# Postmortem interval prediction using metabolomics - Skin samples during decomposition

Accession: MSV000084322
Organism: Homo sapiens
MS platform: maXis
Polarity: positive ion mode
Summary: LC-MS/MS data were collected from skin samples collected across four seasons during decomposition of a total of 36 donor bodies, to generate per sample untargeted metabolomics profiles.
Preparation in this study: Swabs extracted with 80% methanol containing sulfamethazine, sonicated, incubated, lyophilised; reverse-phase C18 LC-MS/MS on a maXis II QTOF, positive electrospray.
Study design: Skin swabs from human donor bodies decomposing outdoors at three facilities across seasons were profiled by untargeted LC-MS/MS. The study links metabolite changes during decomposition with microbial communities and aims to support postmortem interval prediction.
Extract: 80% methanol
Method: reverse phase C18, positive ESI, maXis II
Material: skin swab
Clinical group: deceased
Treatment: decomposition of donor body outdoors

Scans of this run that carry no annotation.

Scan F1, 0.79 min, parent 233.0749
major (> 50 %) | 233.078
minor (≤ 15 %) | 97.032, 98.972, 105.037, 105.992, 130.978, 205.063, 211.929, 214.095, 214.949, 215.006, 215.029, 215.085, 215.146, 217.029, 222.937

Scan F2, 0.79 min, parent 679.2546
major (> 50 %) | 337.105, 365.137
minor (≤ 15 %) | 243.106, 337.043, 338.097, 366.080, 366.127

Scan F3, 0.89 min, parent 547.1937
major (> 50 %) | 337.102
moderate (15–50 %) | 338.107
minor (≤ 15 %) | 177.962, 233.077, 339.100

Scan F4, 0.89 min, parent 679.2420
major (> 50 %) | 337.104, 365.132
moderate (15–50 %) | 366.138
minor (≤ 15 %) | 338.107, 365.046

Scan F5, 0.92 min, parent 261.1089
major (> 50 %) | 261.108
minor (≤ 15 %) | 137.010, 139.006, 167.039, 191.054, 202.054, 203.024, 207.255, 219.065, 221.003, 255.039

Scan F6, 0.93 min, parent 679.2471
major (> 50 %) | 365.135
moderate (15–50 %) | 337.106, 366.142
minor (≤ 15 %) | 337.043, 338.106, 367.152

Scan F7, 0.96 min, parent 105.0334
major (> 50 %) | 105.032
minor (≤ 15 %) | 105.127, 105.209, 105.289

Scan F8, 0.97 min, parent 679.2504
major (> 50 %) | 337.104, 365.134
moderate (15–50 %) | 366.138
minor (≤ 15 %) | 338.068, 338.104, 365.043, 367.134

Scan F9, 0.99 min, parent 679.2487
major (> 50 %) | 337.104, 365.134
moderate (15–50 %) | 366.131
minor (≤ 15 %) | 243.104, 338.110, 365.051, 367.138

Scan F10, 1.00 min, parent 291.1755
major (> 50 %) | 157.084
moderate (15–50 %) | 157.027
minor (≤ 15 %) | 156.938, 158.082, 164.917, 174.958, 191.113, 202.153, 206.039, 232.923, 250.905, 262.929, 281.867

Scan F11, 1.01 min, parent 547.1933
major (> 50 %) | 337.105
moderate (15–50 %) | 338.108
minor (≤ 15 %) | 233.078, 234.082, 339.072

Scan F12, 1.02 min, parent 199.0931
major (> 50 %) | 94.077, 105.019, 139.073, 165.095, 188.073, 195.836
moderate (15–50 %) | 139.167, 150.190, 181.089

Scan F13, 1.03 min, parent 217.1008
major (> 50 %) | 99.085, 105.035, 110.051, 155.961, 183.139, 195.041, 196.982
moderate (15–50 %) | 97.022, 157.088, 181.082, 183.098, 191.053, 215.030

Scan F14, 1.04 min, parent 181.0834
major (> 50 %) | 181.081
minor (≤ 15 %) | 95.082, 97.941, 139.967, 159.944, 159.972, 162.104, 165.054, 177.056, 177.981

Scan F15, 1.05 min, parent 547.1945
major (> 50 %) | 337.104
moderate (15–50 %) | 338.106
minor (≤ 15 %) | 233.077

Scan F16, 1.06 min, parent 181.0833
major (> 50 %) | 181.081
moderate (15–50 %) | 159.969
minor (≤ 15 %) | 105.037, 122.064, 123.024, 137.053, 166.081

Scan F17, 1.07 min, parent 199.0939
major (> 50 %) | 199.092
moderate (15–50 %) | 181.158
minor (≤ 15 %) | 95.054, 105.034, 121.056, 139.071, 181.091, 197.004, 197.021

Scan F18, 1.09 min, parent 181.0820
major (> 50 %) | 181.082
minor (≤ 15 %) | 101.937, 113.054, 113.964, 124.039, 159.031, 159.964, 163.068, 163.128, 169.104, 177.957

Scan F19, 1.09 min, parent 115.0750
major (> 50 %) | 115.075
moderate (15–50 %) | 97.061

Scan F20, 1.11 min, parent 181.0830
major (> 50 %) | 105.036, 137.055, 159.932, 159.964
moderate (15–50 %) | 85.096, 113.963, 123.029, 141.063, 158.004, 163.071, 177.960

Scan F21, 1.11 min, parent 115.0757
major (> 50 %) | 115.075
moderate (15–50 %) | 97.065

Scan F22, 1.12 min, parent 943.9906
major (> 50 %) | 943.992
minor (≤ 15 %) | 143.066, 157.093, 163.069, 268.777, 337.073, 440.738, 579.066, 582.266, 593.125, 635.107, 655.075, 672.850, 672.974, 673.951, 735.179, 737.109, 739.127, 761.883, 769.900, 866.039, 901.992

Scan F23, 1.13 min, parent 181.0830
major (> 50 %) | 181.083
moderate (15–50 %) | 89.941
minor (≤ 15 %) | 138.992, 141.919, 150.022, 159.972

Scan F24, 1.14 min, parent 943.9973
major (> 50 %) | 944.002
moderate (15–50 %) | 330.826, 337.083, 536.781
minor (≤ 15 %) | 213.877, 325.064, 330.140, 332.983, 384.727, 587.076, 592.090, 621.182, 630.792, 642.071, 642.579, 677.899, 714.019, 932.088

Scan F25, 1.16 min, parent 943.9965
major (> 50 %) | 213.036, 263.102, 388.840, 390.738, 653.903, 777.025, 846.682
moderate (15–50 %) | 424.463, 587.047, 641.172, 796.055, 931.179

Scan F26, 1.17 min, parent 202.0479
major (> 50 %) | 202.048
moderate (15–50 %) | 97.064, 97.998, 99.050, 103.068, 105.031, 155.075, 167.055, 169.082, 183.086, 185.116, 188.118
minor (≤ 15 %) | 140.101, 187.096, 199.065

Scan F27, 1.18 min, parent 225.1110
major (> 50 %) | 225.109
moderate (15–50 %) | 97.980, 187.017, 213.971
minor (≤ 15 %) | 140.050, 178.043

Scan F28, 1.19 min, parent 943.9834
major (> 50 %) | 943.986
minor (≤ 15 %) | 197.083, 219.081, 288.961, 347.066, 362.100, 425.088, 565.852, 579.995, 604.601, 616.212, 649.502, 663.308, 667.001, 747.880, 771.798, 783.659, 901.985, 941.010, 942.240

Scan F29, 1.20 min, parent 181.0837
major (> 50 %) | 181.082
moderate (15–50 %) | 159.966
minor (≤ 15 %) | 105.031, 113.962, 153.059

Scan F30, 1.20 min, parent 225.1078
major (> 50 %) | 225.110
moderate (15–50 %) | 83.083, 105.030, 159.973
minor (≤ 15 %) | 149.098, 165.051

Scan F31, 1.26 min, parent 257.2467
major (> 50 %) | 163.081
moderate (15–50 %) | 89.063, 104.081, 111.035, 127.080, 150.131, 164.083, 191.002, 223.051, 223.094, 229.074, 235.057, 239.138, 239.163, 240.114
minor (≤ 15 %) | 240.141

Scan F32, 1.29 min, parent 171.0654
major (> 50 %) | 111.049, 139.037
moderate (15–50 %) | 152.038, 168.032

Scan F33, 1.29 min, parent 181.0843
major (> 50 %) | 181.083
moderate (15–50 %) | 97.967, 159.968, 175.142

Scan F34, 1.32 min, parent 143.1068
major (> 50 %) | 125.096, 143.107

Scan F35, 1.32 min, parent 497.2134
major (> 50 %) | 337.106
moderate (15–50 %) | 337.061, 338.108
minor (≤ 15 %) | 234.776, 235.012, 259.105, 261.116, 287.043, 312.083, 339.142, 365.115, 365.147, 418.960, 461.062

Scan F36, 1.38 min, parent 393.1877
major (> 50 %) | 233.075
moderate (15–50 %) | 234.087
minor (≤ 15 %) | 105.030, 132.091, 149.023, 171.085, 181.052, 183.106, 217.063, 231.084, 235.026, 235.087, 253.054, 261.098, 265.077, 305.032, 307.170, 312.150, 341.172, 359.162, 377.145, 377.316

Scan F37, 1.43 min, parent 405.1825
major (> 50 %) | 217.075, 235.084, 245.071
moderate (15–50 %) | 123.075, 162.990, 163.075, 181.054, 217.002, 227.051, 233.077, 246.050, 249.058, 263.076, 264.063, 265.006, 286.063, 286.093, 337.107, 341.175, 359.171, 360.194
minor (≤ 15 %) | 371.122

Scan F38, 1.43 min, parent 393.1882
major (> 50 %) | 233.077
moderate (15–50 %) | 233.039, 234.073
minor (≤ 15 %) | 142.074, 182.047, 183.098, 184.095, 232.744, 233.000, 234.037, 235.082, 240.091, 253.050, 267.076, 317.207, 331.080, 332.209, 335.311, 357.021, 364.090, 377.086, 391.329

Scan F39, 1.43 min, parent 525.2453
major (> 50 %) | 365.129
moderate (15–50 %) | 366.141
minor (≤ 15 %) | 181.036, 199.067, 211.066, 217.070, 243.102, 244.112, 283.027, 287.075, 329.205, 337.062, 337.102, 338.111, 355.182, 366.035, 367.133, 385.080, 407.054, 409.048, 506.231, 523.265

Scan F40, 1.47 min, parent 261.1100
major (> 50 %) | 143.061, 143.108, 183.128, 189.997, 245.071, 251.054
moderate (15–50 %) | 201.980

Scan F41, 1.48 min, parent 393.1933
major (> 50 %) | 233.075
moderate (15–50 %) | 183.090, 235.055
minor (≤ 15 %) | 164.042, 233.011, 233.157, 234.077, 261.047, 279.128, 285.068, 313.092, 313.149, 324.056, 331.192, 347.188, 364.826, 370.197

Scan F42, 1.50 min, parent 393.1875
major (> 50 %) | 233.075
moderate (15–50 %) | 98.969, 233.026, 234.080, 341.157
minor (≤ 15 %) | 123.117, 173.083, 181.039, 183.095, 195.100, 223.084, 223.104, 225.094, 229.951, 232.976, 235.888, 261.104, 263.027, 279.141, 371.008, 372.197, 377.328

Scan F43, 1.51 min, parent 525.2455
major (> 50 %) | 337.102, 365.139
moderate (15–50 %) | 366.134
minor (≤ 15 %) | 243.093, 261.068, 298.254, 338.130, 339.114, 339.196, 361.002, 363.106, 365.048, 365.805, 366.063, 366.395, 401.084, 405.065, 407.058, 412.198, 464.984, 493.316, 504.479

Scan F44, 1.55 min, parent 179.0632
major (> 50 %) | 172.930

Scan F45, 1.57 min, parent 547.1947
major (> 50 %) | 337.103
moderate (15–50 %) | 233.077, 338.110
minor (≤ 15 %) | 136.008, 271.030, 337.015, 337.202, 338.058, 339.053, 339.115, 340.107, 365.134, 366.127, 407.990

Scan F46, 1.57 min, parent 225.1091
major (> 50 %) | 165.089, 166.126, 207.076, 222.158
moderate (15–50 %) | 191.107

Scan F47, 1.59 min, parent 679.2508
major (> 50 %) | 337.104, 365.134
moderate (15–50 %) | 366.143
minor (≤ 15 %) | 336.975, 338.109, 366.096

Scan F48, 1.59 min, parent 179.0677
major (> 50 %) | 179.064
moderate (15–50 %) | 150.012

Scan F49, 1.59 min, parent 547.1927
major (> 50 %) | 337.104
moderate (15–50 %) | 338.111
minor (≤ 15 %) | 233.071

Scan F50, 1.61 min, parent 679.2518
major (> 50 %) | 337.104, 365.135
moderate (15–50 %) | 338.107, 366.140
minor (≤ 15 %) | 339.087, 365.043, 367.127

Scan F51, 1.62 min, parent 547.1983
major (> 50 %) | 337.105
moderate (15–50 %) | 338.111
minor (≤ 15 %) | 233.085, 336.957, 338.033

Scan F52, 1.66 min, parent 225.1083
major (> 50 %) | 225.110
moderate (15–50 %) | 127.109, 137.100, 206.142, 207.091, 215.058
minor (≤ 15 %) | 166.022, 188.060

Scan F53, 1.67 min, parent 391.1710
major (> 50 %) | 233.075
moderate (15–50 %) | 181.084, 183.108
minor (≤ 15 %) | 149.018, 158.996, 189.043, 207.079, 233.000, 234.084, 235.075, 253.057, 353.072, 355.115, 389.095

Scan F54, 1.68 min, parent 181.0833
major (> 50 %) | 181.082
minor (≤ 15 %) | 105.035, 123.039, 159.938, 159.955, 159.979, 177.992

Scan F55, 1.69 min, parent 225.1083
major (> 50 %) | 137.122, 142.969, 145.058, 164.115, 206.081, 207.089, 207.127, 223.097
moderate (15–50 %) | 209.114

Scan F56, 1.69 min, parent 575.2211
major (> 50 %) | 337.101, 365.138
moderate (15–50 %) | 261.105, 366.138
minor (≤ 15 %) | 188.133, 210.988, 231.148, 233.073, 262.092, 262.114, 335.165, 337.061, 338.111, 339.113, 345.986, 364.851, 367.111, 367.148, 368.129, 419.125, 512.975, 515.130

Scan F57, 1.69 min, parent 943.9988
major (> 50 %) | 944.003
minor (≤ 15 %) | 183.908, 233.056, 255.052, 339.055, 384.109, 393.945, 433.883, 512.000, 545.966, 569.164, 628.155, 661.102, 694.834, 726.040, 941.456

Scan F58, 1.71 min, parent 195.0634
major (> 50 %) | 94.070

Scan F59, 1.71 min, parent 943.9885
major (> 50 %) | 943.986
moderate (15–50 %) | 249.156, 380.965, 600.919, 618.096
minor (≤ 15 %) | 175.978, 237.025, 272.990, 284.119, 298.079, 353.138, 383.099, 538.902, 584.149, 617.017, 634.860, 644.989, 765.111, 791.954, 794.083, 901.789, 902.025

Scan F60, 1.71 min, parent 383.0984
major (> 50 %) | 383.098
moderate (15–50 %) | 183.101, 185.054, 221.042, 221.122, 223.048, 225.049, 225.086, 225.104, 275.096, 289.078, 313.219, 331.240, 335.060, 342.370, 381.085
minor (≤ 15 %) | 127.037, 171.100, 199.064, 225.009, 346.141, 367.173

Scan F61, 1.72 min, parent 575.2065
major (> 50 %) | 337.101, 365.137
moderate (15–50 %) | 261.104, 338.115, 366.137
minor (≤ 15 %) | 233.078, 234.076, 244.983, 256.073, 261.025, 261.048, 261.068, 262.083, 264.197, 338.047, 338.090, 340.170, 358.183, 365.058, 367.112, 369.101, 415.103

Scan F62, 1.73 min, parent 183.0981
major (> 50 %) | 183.098
minor (≤ 15 %) | 95.085, 100.980, 112.041, 123.045, 125.056, 131.980, 159.962, 161.963, 167.127

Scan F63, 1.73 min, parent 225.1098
major (> 50 %) | 225.112
moderate (15–50 %) | 97.071, 149.076, 166.055
minor (≤ 15 %) | 105.035, 113.086, 123.117, 163.035, 182.214, 183.133, 207.136, 208.120, 223.095
